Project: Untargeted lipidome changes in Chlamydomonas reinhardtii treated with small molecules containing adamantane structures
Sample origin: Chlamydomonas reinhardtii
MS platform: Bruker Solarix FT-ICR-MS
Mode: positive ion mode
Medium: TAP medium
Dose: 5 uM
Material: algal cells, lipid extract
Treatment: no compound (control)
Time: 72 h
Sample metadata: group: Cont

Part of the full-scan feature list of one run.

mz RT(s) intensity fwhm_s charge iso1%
1469.981 1591 2.5e7 10 1 27
183.664 1591 1.6e7 3 - -
737.565 1591 1.5e7 29 1 27
734.082 1591 9.8e6 11 - -
1469.400 1591 9.1e6 17 2 116
1468.908 1592 2.1e7 12 1 51
1467.691 1592 1.9e7 23 1 104
1467.524 1592 9.2e6 13 - -
367.287 1593 5.4e8 31 2 41
367.303 1593 2.7e8 29 2 35
244.876 1593 2.1e8 27 3 33
367.271 1593 1.8e8 34 2 46
244.868 1593 1.5e8 31 3 40
244.861 1593 7.6e7 31 3 41
244.883 1593 6.3e7 22 3 40
183.656 1593 4.9e7 9 - -
183.660 1593 3.3e7 19 - -
792.588 1593 3.1e7 8 - -
183.648 1593 2.4e7 13 - -
183.906 1593 1.8e7 3 - -
183.664 1593 1.7e7 22 - -
734.543 1593 5.9e9 29 1 39
367.319 1593 2.1e8 27 2 37
733.545 1593 1.3e7 17 - -
756.525 1593 8.8e6 12 - -
761.566 1594 4.1e7 26 - -
183.664 1594 1.6e7 3 - -
756.541 1594 8.2e6 51 - -
735.521 1595 2.4e8 12 - -
1467.408 1596 8.1e6 19 - -
367.294 1597 3.0e7 4 - -
183.664 1597 1.5e7 3 - -
183.647 1597 2.3e7 3 - -
734.583 1598 3.0e8 34 - -
866.678 1599 2.1e7 21 - -
183.898 1599 1.3e7 10 - -
735.449 1599 3.6e7 5 - -
245.182 1599 1.2e7 23 - -
367.250 1599 1.1e7 17 - -
734.518 1600 4.8e8 25 - -
367.281 1600 8.6e7 21 - -
734.390 1600 7.4e7 18 - -
367.265 1600 3.6e7 18 - -
792.584 1600 2.8e7 5 - -
183.647 1600 2.1e7 11 - -
866.628 1600 1.1e7 21 1 55
183.660 1601 2.8e7 3 - -
735.586 1603 1.6e8 25 - -
367.813 1603 2.5e7 3 - -
245.213 1603 1.3e7 7 - -
867.683 1603 1.2e7 20 - -
183.651 1603 1.9e7 7 - -
928.575 1604 8.6e6 34 - -
736.531 1605 6.5e7 15 - -
183.658 1605 2.6e7 9 - -
367.819 1605 2.6e7 3 - -
183.663 1605 1.4e7 7 - -
736.562 1606 4.9e7 18 - -
760.572 1606 3.2e7 35 1 63
183.655 1607 3.1e7 3 - -
183.662 1607 1.2e7 5 - -
737.534 1607 1.2e7 39 1 16
735.527 1609 3.2e8 7 - -
367.292 1609 4.1e7 5 - -
792.442 1609 8.7e6 35 1 50
183.654 1609 3.1e7 5 - -
766.611 1609 2.6e7 19 - -
244.889 1609 1.0e7 25 - -
766.461 1609 9.1e6 12 1 51
244.879 1610 4.3e7 5 - -
760.534 1610 3.8e7 15 1 48
367.327 1610 2.6e7 6 - -
367.308 1611 1.1e8 7 - -
183.660 1611 1.1e7 5 - -
368.272 1611 9.9e6 52 - -
766.574 1611 3.0e7 13 1 56
244.854 1611 2.9e7 31 - -
792.565 1611 2.5e7 19 1 50
767.614 1611 1.4e7 18 - -
735.653 1611 9.2e6 5 - -
244.870 1612 7.9e7 6 - -
183.646 1612 3.5e7 6 - -
183.651 1612 2.6e7 7 - -
244.848 1612 2.5e7 9 - -
183.649 1612 2.1e7 3 - -
367.248 1612 1.7e7 7 - -
183.643 1612 1.6e7 5 - -
736.589 1613 1.8e7 23 1 23
734.663 1613 1.4e7 3 - -
766.519 1613 8.1e6 15 1 55
735.477 1615 5.4e7 23 1 25
734.715 1615 8.5e6 9 - -
183.645 1617 1.3e7 5 - -
868.710 1618 3.2e7 13 1 58
868.570 1619 1.5e7 17 - -
734.554 1620 5.0e8 10 - -
868.636 1620 3.0e7 19 1 60
434.329 1620 9.7e6 16 2 62
367.287 1620 4.4e7 11 - -
869.573 1621 8.9e6 17 - -
842.682 1622 1.6e7 19 1 65
842.626 1622 1.5e7 18 1 55
244.860 1622 9.8e6 8 - -
1454.845 1628 1.4e7 49 1 82
760.480 1629 1.2e7 43 - -
844.636 1633 1.8e7 27 - -
845.639 1635 1.0e7 25 - -
760.592 1636 2.3e7 19 1 48
844.685 1638 2.9e7 17 1 61
870.645 1638 3.0e7 22 - -
844.718 1638 2.5e7 13 - -
844.579 1638 1.6e7 20 1 60
871.520 1638 8.8e6 31 - -
870.697 1639 3.9e7 13 1 55
435.337 1639 1.2e7 18 2 52
870.585 1640 2.1e7 19 1 62
870.732 1640 3.6e7 16 1 60
871.649 1640 1.9e7 21 - -
760.548 1641 1.2e7 19 - -
782.685 1642 8.2e7 6 - -
783.637 1642 9.9e6 4 - -
735.532 1642 1.7e7 15 - -
784.691 1647 1.6e7 7 - -
1456.858 1648 9.4e6 73 1 75
782.683 1652 8.6e7 4 - -
391.853 1652 1.1e7 3 - -
846.701 1653 4.1e7 17 - -
846.734 1654 3.9e7 11 1 57
872.748 1654 3.1e7 23 1 64
872.713 1654 2.4e7 18 1 63
846.595 1654 2.1e7 19 1 56
423.339 1655 1.1e7 19 2 51
847.704 1656 2.6e7 15 1 45
872.600 1656 1.7e7 23 1 61
846.653 1658 3.1e7 18 1 61
436.345 1658 9.1e6 19 - -
872.665 1658 3.0e7 19 1 59
1611.372 1660 1.1e7 17 1 106
783.714 1662 5.4e7 3 1 34
782.543 1662 1.9e7 13 1 57
782.639 1664 1.5e8 11 1 42
1547.342 1664 1.1e8 11 1 108
1547.881 1664 2.3e7 13 3 159
782.708 1664 1.1e8 17 - -
391.343 1664 2.7e7 11 2 40
1546.877 1664 2.1e7 13 3 153
710.557 1664 1.4e7 5 1 46
1548.884 1664 1.3e7 13 3 152
748.594 1664 9.8e6 28 - -
823.734 1664 8.2e6 13 1 78
391.352 1665 3.2e7 9 2 80
1547.108 1665 2.4e7 9 1 109
823.655 1665 8.9e6 14 1 51
782.683 1666 2.2e8 16 - -
391.330 1666 8.7e7 10 2 43
782.587 1666 8.2e7 18 1 50
260.894 1666 1.3e7 7 3 35
195.674 1666 1.0e7 3 - -
785.691 1666 9.1e6 9 1 17
260.904 1666 8.2e6 6 - -
711.542 1667 1.0e7 5 - -
783.687 1668 2.4e8 7 - -
736.595 1668 2.2e7 13 1 47
391.879 1668 1.0e7 6 - -
1645.020 1668 8.6e6 13 1 100
391.854 1669 2.2e7 3 - -
710.580 1672 7.0e7 41 1 45
734.528 1672 9.9e6 3 - -
848.667 1672 2.4e7 17 1 58
736.550 1672 1.8e7 6 - -
711.533 1672 1.7e7 4 1 26
734.553 1672 1.7e7 23 - -
748.569 1673 8.7e6 23 - -
711.562 1674 3.1e7 4 - -
874.676 1674 1.4e7 32 1 57
848.712 1675 3.2e7 12 1 56
424.347 1675 9.2e6 13 2 59
848.609 1676 1.8e7 13 1 60
874.764 1676 1.3e7 13 1 62
735.556 1678 8.1e6 23 - -
734.524 1678 1.1e7 14 1 53
710.481 1682 3.7e7 41 1 46
737.542 1684 2.2e7 11 1 26
710.550 1685 8.9e7 23 1 44
355.286 1685 1.1e7 31 2 41
355.270 1686 2.1e7 36 2 42
711.556 1690 3.4e7 3 - -
877.750 1690 8.6e6 9 - -
876.693 1692 1.5e7 14 1 62
850.764 1694 4.0e7 13 1 59
850.624 1694 2.4e7 15 1 58
876.778 1694 1.4e7 13 1 60
425.355 1694 1.2e7 15 2 55
850.715 1695 4.8e7 9 1 62
850.679 1695 2.8e7 12 1 59
762.584 1696 8.2e6 31 1 61
850.690 1700 1.5e7 5 1 59
368.777 1700 1.2e7 54 2 23
711.541 1701 2.2e7 23 - -
368.276 1702 2.4e7 55 - -
